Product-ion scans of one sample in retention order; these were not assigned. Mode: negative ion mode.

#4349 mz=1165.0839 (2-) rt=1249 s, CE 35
<mass_to_charge>855.890 877.311 949.718 977.122 998.815 1018.988 1038.222 1084.572 1102.194 1106.215 1118.845 1120.392 1121.691 1127.166 1129.045 1133.391 1139.848 1142.696 1143.535 1147.043 1149.356 1382.399 1836.733</mass_to_charge>
<rel_int>3 5 5 5 5 2 4 4 9 7 5 16 2 3 8 10 2 100 4 15 2 8 2</rel_int>

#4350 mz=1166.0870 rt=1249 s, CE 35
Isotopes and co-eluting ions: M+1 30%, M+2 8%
<mass_to_charge>471.245 759.990 930.806 948.783 949.745 950.715 999.327 1013.763 1020.978 1071.034 1076.890 1078.075 1084.803 1102.590 1103.623 1121.113 1121.983 1128.528 1129.726 1134.001 1134.864 1142.778 1143.527 1144.155 1146.012 1146.789 1147.613 1151.778</mass_to_charge>
<rel_int>4 4 7 100 6 5 5 6 3 9 4 6 6 100 16 36 4 26 5 4 3 34 17 5 22 16 8 3</rel_int>

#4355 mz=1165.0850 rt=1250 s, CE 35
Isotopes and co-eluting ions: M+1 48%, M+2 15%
<mass_to_charge>471.181 516.745 814.052 883.489 904.635 934.932 949.009 950.557 951.323 995.168 1025.546 1084.560 1088.916 1089.844 1099.604 1100.857 1102.922 1111.643 1113.965 1118.571 1119.809 1120.703 1127.736 1133.046 1133.765 1142.371 1143.195 1146.542</mass_to_charge>
<rel_int>21 7 7 17 10 6 16 9 9 7 8 13 9 18 23 6 27 17 8 11 8 16 6 27 15 100 37 18</rel_int>

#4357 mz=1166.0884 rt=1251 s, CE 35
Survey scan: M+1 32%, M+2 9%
<mass_to_charge>460.920 875.753 931.032 948.668 949.771 950.836 951.525 952.892 999.358 1012.801 1013.908 1059.845 1061.858 1071.007 1071.736 1074.415 1085.039 1085.970 1098.489 1102.591 1103.691 1120.887 1128.374 1129.698 1139.276 1143.176 1144.836 1146.429</mass_to_charge>
<rel_int>3 4 20 28 40 13 6 5 10 3 5 3 4 5 14 5 8 3 6 100 31 24 9 9 6 85 6 48</rel_int>

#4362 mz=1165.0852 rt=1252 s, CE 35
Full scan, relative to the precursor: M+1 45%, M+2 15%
<mass_to_charge>764.078 816.162 818.417 930.993 932.943 948.442 949.150 949.847 980.705 1032.866 1038.634 1059.143 1070.731 1072.871 1076.961 1088.953 1090.850 1102.663 1114.320 1120.883 1128.359 1129.134 1134.155 1142.456 1146.094 1147.017</mass_to_charge>
<rel_int>29 27 28 11 10 29 21 15 14 36 18 16 27 12 41 45 17 95 46 60 17 56 24 100 33 35</rel_int>

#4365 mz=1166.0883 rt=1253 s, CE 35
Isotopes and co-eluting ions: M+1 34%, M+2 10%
<mass_to_charge>654.425 680.319 914.003 927.328 931.331 932.100 944.552 950.075 951.174 952.163 969.103 1006.344 1053.994 1060.288 1076.049 1102.696 1103.690 1117.428 1120.653 1121.462 1134.135 1142.874 1147.576</mass_to_charge>
<rel_int>7 11 10 7 13 10 7 26 9 10 14 9 10 4 10 37 100 10 25 22 12 27 29</rel_int>

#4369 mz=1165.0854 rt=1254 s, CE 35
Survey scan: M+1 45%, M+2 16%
<mass_to_charge>471.209 679.113 680.668 739.092 822.689 911.254 931.199 948.845 1026.384 1052.996 1058.895 1074.863 1084.540 1102.913 1121.054 1132.144 1141.483 1143.043 1146.580</mass_to_charge>
<rel_int>6 43 18 16 16 7 40 48 15 31 36 16 27 11 100 16 38 34 33</rel_int>

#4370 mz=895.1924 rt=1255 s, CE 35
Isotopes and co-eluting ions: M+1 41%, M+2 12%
<mass_to_charge>297.180 299.226 327.121 357.143 447.063</mass_to_charge>
<rel_int>3 3 37 14 100</rel_int>

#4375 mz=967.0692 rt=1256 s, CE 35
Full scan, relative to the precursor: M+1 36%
<mass_to_charge>271.175 289.134 299.904 300.998 313.069 462.256 463.047 464.302 531.324 588.929 613.864 632.786 633.427 635.045 815.138 878.693 879.613 886.832 904.612 905.285 906.892 916.990 922.755 930.399 934.003 934.953 941.823 948.807</mass_to_charge>
<rel_int>4 3 3 16 5 3 2 3 2 5 3 6 3 9 2 2 3 7 11 7 3 10 12 4 11 100 6 94</rel_int>

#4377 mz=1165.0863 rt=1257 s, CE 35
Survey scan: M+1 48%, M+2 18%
<mass_to_charge>784.713 814.045 948.870 1000.870 1010.928 1039.164 1058.802 1060.771 1077.027 1084.937 1099.117 1103.047 1120.309 1126.803 1136.176 1142.941 1146.855</mass_to_charge>
<rel_int>10 10 26 14 10 6 20 11 21 23 11 7 27 10 34 97 100</rel_int>

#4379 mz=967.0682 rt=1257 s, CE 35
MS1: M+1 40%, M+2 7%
<mass_to_charge>301.074 301.889 444.229 446.078 461.116 615.066 630.907 633.038 635.150 904.566 916.788 934.075 934.944 942.687 948.836</mass_to_charge>
<rel_int>16 10 2 3 3 3 3 8 11 8 3 7 100 4 45</rel_int>

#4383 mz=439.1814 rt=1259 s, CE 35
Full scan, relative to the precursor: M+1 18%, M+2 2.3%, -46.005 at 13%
<mass_to_charge>393.145</mass_to_charge>
<rel_int>100</rel_int>

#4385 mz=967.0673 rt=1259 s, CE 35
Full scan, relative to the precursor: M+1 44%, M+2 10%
<mass_to_charge>300.169 300.996 302.120 303.089 443.514 445.087 446.067 462.903 632.976 635.144 766.919 899.401 904.596 917.011 933.489 934.830 948.752</mass_to_charge>
<rel_int>3 21 7 3 2 3 7 3 9 3 2 2 5 2 14 100 31</rel_int>

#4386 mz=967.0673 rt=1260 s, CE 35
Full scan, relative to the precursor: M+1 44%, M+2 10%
<mass_to_charge>289.065 301.174 302.199 303.286 447.333 558.999 559.636 633.064 635.188 647.285 741.055 840.768 895.960 904.603 906.015 916.880 933.507 934.839 935.851 949.127 949.962</mass_to_charge>
<rel_int>7 16 5 3 3 3 3 6 10 2 2 2 2 2 9 4 2 100 40 10 27</rel_int>

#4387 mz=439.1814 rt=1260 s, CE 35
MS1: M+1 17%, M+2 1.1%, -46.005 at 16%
<mass_to_charge>393.099</mass_to_charge>
<rel_int>100</rel_int>

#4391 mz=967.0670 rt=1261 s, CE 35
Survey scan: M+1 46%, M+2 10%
<mass_to_charge>300.966 302.141 407.259 444.994 571.472 601.004 603.128 614.131 633.111 635.071 876.773 902.752 904.778 910.712 930.662 933.635 934.837 935.547 948.811</mass_to_charge>
<rel_int>24 5 3 4 2 3 3 2 8 5 2 4 3 2 3 11 100 4 43</rel_int>

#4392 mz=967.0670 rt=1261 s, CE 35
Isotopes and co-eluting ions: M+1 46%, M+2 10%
<mass_to_charge>301.063 302.027 343.156 444.398 464.857 513.044 613.123 615.088 632.980 634.173 634.777 636.226 767.042 815.934 887.787 890.825 905.753 916.770 923.040 923.641 934.146 934.914 935.853 948.884 949.735</mass_to_charge>
<rel_int>53 15 3 3 4 3 4 3 4 6 2 7 2 4 5 3 12 3 6 2 9 100 28 30 38</rel_int>

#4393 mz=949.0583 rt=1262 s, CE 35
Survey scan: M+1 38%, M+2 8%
<mass_to_charge>299.011 601.152 884.840 894.877 902.607 912.297 912.898 930.272 930.879</mass_to_charge>
<rel_int>11 2 4 4 8 11 69 19 100</rel_int>

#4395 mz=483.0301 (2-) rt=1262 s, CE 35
<mass_to_charge>271.128 439.131 447.075 451.110 452.012 460.907 464.996 473.924</mass_to_charge>
<rel_int>3 2 100 7 3 5 11 10</rel_int>

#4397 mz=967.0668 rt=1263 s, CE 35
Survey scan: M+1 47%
<mass_to_charge>295.164 299.312 301.045 302.071 303.269 446.016 578.858 585.339 613.940 615.140 632.984 635.068 887.117 889.057 902.565 904.926 934.292 934.935 948.710</mass_to_charge>
<rel_int>3 3 53 3 4 2 2 4 5 6 10 5 4 4 5 4 30 100 25</rel_int>

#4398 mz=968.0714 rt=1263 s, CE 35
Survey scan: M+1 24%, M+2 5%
<mass_to_charge>299.889 301.067 302.140 303.273 407.022 446.291 461.053 462.348 513.158 589.057 600.885 614.748 633.065 634.094 635.001 636.038 886.849 904.844 905.956 917.365 923.227 932.365 933.244 934.320 934.968 935.853 948.981 949.818</mass_to_charge>
<rel_int>7 59 16 4 7 5 4 6 5 4 13 6 22 5 4 6 3 5 4 5 5 4 4 23 100 24 50 37</rel_int>

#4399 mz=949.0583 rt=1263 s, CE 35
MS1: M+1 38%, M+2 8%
<mass_to_charge>299.058 600.893 868.825 885.016 894.943 902.863 912.197 912.870 930.072 930.742</mass_to_charge>
<rel_int>8 3 2 4 3 9 6 70 8 100</rel_int>

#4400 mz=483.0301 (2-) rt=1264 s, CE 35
<mass_to_charge>330.985 447.047 451.033 452.056 465.046 473.963</mass_to_charge>
<rel_int>3 100 9 5 15 12</rel_int>

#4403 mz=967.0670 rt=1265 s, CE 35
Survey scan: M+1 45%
<mass_to_charge>301.111 302.213 303.137 462.163 559.024 601.094 614.959 633.176 764.276 934.072 934.889 948.889</mass_to_charge>
<rel_int>30 5 2 4 2 2 2 5 2 22 100 10</rel_int>

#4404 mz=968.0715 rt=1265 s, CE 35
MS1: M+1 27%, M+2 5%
<mass_to_charge>299.120 301.027 302.046 445.061 446.065 461.066 463.059 612.907 613.956 614.892 632.946 633.875 877.309 903.103 905.980 916.851 934.810 935.897 948.799 949.936</mass_to_charge>
<rel_int>3 28 9 4 2 2 4 2 3 3 5 2 2 2 5 3 100 19 23 9</rel_int>

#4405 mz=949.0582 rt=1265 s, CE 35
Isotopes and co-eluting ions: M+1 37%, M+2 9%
<mass_to_charge>299.079 884.860 894.862 902.870 912.785 930.231 930.854</mass_to_charge>
<rel_int>7 6 3 7 70 10 100</rel_int>

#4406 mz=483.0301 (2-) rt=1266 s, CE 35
<mass_to_charge>331.099 447.106 451.058 452.109 461.177 464.974 474.011 634.863</mass_to_charge>
<rel_int>5 100 13 5 2 19 16 3</rel_int>

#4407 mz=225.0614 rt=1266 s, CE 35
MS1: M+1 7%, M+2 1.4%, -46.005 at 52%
<mass_to_charge>178.980</mass_to_charge>
<rel_int>100</rel_int>

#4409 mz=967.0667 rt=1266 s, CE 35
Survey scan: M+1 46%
<mass_to_charge>301.004 302.047 303.128 446.125 613.160 614.359 633.045 904.827 916.841 933.141 933.956 934.999 948.856</mass_to_charge>
<rel_int>22 6 4 2 2 3 3 2 4 4 34 100 4</rel_int>

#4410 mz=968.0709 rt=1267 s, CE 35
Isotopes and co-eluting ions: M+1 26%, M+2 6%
<mass_to_charge>301.078 302.162 302.943 461.178 614.915 904.993 905.992 933.245 934.736 935.937 948.735 949.800</mass_to_charge>
<rel_int>17 7 2 2 3 3 3 3 100 31 5 9</rel_int>

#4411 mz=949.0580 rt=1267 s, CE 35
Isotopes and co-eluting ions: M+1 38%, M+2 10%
<mass_to_charge>299.000 317.025 601.058 884.970 894.775 902.955 912.766 930.741</mass_to_charge>
<rel_int>5 3 2 2 2 7 64 100</rel_int>

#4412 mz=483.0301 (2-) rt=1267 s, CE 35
<mass_to_charge>271.036 439.078 447.062 450.980 452.092 453.017 461.017 465.009 466.614 473.967 635.000</mass_to_charge>
<rel_int>6 8 100 13 13 3 4 29 2 27 4</rel_int>

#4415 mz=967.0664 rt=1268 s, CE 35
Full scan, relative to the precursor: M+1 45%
<mass_to_charge>301.007 301.867 445.113 633.121 933.765 934.891 948.813</mass_to_charge>
<rel_int>13 5 2 4 8 100 6</rel_int>

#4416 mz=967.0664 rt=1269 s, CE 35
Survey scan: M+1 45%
<mass_to_charge>301.055 302.054 303.146 614.258 633.045 634.176 905.656 934.228 934.892 935.804 948.832 949.849</mass_to_charge>
<rel_int>11 4 2 3 5 2 2 15 100 30 11 11</rel_int>

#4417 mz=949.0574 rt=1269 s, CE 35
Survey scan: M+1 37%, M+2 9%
<mass_to_charge>299.021 300.975 317.046 868.972 885.100 902.816 912.727 930.697</mass_to_charge>
<rel_int>7 2 2 3 2 10 64 100</rel_int>

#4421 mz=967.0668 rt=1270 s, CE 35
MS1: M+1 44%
<mass_to_charge>301.044 302.203 445.083 612.923 633.062 635.137 917.072 933.932 934.861 948.818</mass_to_charge>
<rel_int>15 6 3 2 7 3 2 26 100 7</rel_int>

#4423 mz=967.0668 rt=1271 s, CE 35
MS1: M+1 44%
<mass_to_charge>301.071 302.155 303.079 443.110 445.091 446.019 447.056 614.013 614.828 632.946 887.066 905.250 934.291 934.927 935.938 948.772 949.621</mass_to_charge>
<rel_int>8 6 3 2 2 3 3 3 3 4 2 5 13 100 27 6 13</rel_int>

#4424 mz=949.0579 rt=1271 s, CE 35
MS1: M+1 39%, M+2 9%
<mass_to_charge>299.065 885.007 894.954 902.930 912.208 912.826 930.707</mass_to_charge>
<rel_int>7 3 2 7 4 63 100</rel_int>

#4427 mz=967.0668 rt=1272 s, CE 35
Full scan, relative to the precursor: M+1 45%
<mass_to_charge>301.170 302.030 303.081 445.170 613.551 614.489 633.058 635.028 904.819 907.061 933.350 934.408 935.058 948.630</mass_to_charge>
<rel_int>14 6 4 4 3 2 6 3 3 3 10 35 100 19</rel_int>

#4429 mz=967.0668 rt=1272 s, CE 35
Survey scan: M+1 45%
<mass_to_charge>301.055 302.039 433.218 445.050 632.991 635.364 888.209 904.434 905.575 922.994 931.456 933.665 934.875 936.098 948.694 949.317 949.956</mass_to_charge>
<rel_int>5 6 3 4 4 3 3 3 9 2 4 3 100 22 14 4 17</rel_int>

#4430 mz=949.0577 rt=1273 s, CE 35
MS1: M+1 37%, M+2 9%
<mass_to_charge>299.134 868.868 884.807 894.717 902.869 912.799 930.232 930.866</mass_to_charge>
<rel_int>10 3 3 4 8 73 12 100</rel_int>

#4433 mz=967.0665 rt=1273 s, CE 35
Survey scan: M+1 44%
<mass_to_charge>300.987 303.168 445.150 446.985 614.453 632.742 904.744 915.019 934.344 934.959 948.777</mass_to_charge>
<rel_int>20 3 3 4 5 5 2 2 34 100 29</rel_int>

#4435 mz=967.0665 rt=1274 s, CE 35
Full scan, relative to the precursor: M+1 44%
<mass_to_charge>300.958 302.035 303.141 443.086 461.972 514.341 587.081 635.107 857.283 882.081 886.782 904.556 905.818 923.054 923.870 929.101 930.663 934.824 935.750 948.746 949.767 958.985</mass_to_charge>
<rel_int>12 8 3 3 6 3 3 3 2 4 6 5 9 8 5 4 4 100 21 30 62 3</rel_int>

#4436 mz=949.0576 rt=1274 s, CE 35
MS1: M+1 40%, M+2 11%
<mass_to_charge>299.044 301.007 601.006 868.726 884.890 902.927 912.805 930.724</mass_to_charge>
<rel_int>8 2 3 2 4 13 75 100</rel_int>

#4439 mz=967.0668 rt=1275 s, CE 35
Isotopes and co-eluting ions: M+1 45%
<mass_to_charge>301.092 303.120 424.678 462.101 465.282 544.982 579.162 615.337 767.092 770.563 815.076 847.416 904.737 917.095 922.948 933.477 934.918 948.639</mass_to_charge>
<rel_int>10 3 3 5 3 5 3 4 4 3 4 3 6 9 5 7 100 44</rel_int>

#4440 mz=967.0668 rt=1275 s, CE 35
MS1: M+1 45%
<mass_to_charge>301.154 302.152 318.029 332.973 445.095 460.771 463.132 612.891 615.179 630.841 632.931 633.679 716.003 737.063 737.893 814.933 852.050 877.434 887.852 894.960 904.847 905.995 922.887 934.279 934.935 935.935 948.724 949.933</mass_to_charge>
<rel_int>16 4 3 3 3 5 3 3 3 4 3 3 4 6 4 6 3 3 5 5 17 23 6 22 100 21 75 91</rel_int>

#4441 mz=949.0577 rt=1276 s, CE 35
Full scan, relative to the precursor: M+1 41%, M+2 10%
<mass_to_charge>298.985 316.967 601.059 884.830 903.031 912.244 912.861 930.737</mass_to_charge>
<rel_int>7 2 3 4 7 3 64 100</rel_int>

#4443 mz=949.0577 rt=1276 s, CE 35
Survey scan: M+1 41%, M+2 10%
<mass_to_charge>299.084 300.078 317.008 602.116 745.915 763.968 869.874 885.781 903.940 912.741 913.779 931.183 931.820</mass_to_charge>
<rel_int>8 3 2 2 2 2 2 5 10 10 100 35 98</rel_int>

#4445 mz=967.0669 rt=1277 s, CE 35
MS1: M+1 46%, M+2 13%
<mass_to_charge>301.355 346.734 368.813 426.991 449.782 465.429 559.443 617.135 630.108 635.064 643.013 672.194 708.903 734.843 737.048 814.966 828.185 876.595 896.187 904.779 906.451 922.851 934.457 935.115 942.929 944.258 945.380 948.779</mass_to_charge>
<rel_int>11 9 12 8 9 6 6 6 6 11 6 13 7 20 11 13 10 16 22 19 12 11 62 100 29 21 8 92</rel_int>

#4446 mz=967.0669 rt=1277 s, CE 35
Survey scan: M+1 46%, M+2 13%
<mass_to_charge>301.026 303.187 571.335 582.649 588.317 615.198 633.114 636.127 737.783 794.499 814.950 886.792 887.644 904.681 905.856 917.015 922.798 924.016 930.653 931.357 933.041 934.780 935.775 936.379 943.225 947.686 948.791 949.762</mass_to_charge>
<rel_int>13 10 7 4 3 4 12 6 6 6 4 12 5 7 40 7 13 21 6 4 3 62 32 4 3 4 100 87</rel_int>

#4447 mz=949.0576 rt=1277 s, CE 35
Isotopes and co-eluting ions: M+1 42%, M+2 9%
<mass_to_charge>271.055 299.045 600.997 884.927 902.812 912.784 930.741</mass_to_charge>
<rel_int>2 9 3 3 9 68 100</rel_int>

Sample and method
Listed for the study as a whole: Jatropha curcas, blank sample
MS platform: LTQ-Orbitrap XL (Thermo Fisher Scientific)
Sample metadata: isolate: KDRI2022_SE15_JC0002; tissue: fruit; organism: Jatropha curcas; dev stage: stage 2
Title: Comparison of fruit metabolites among developmental stages of Jatropha curcas
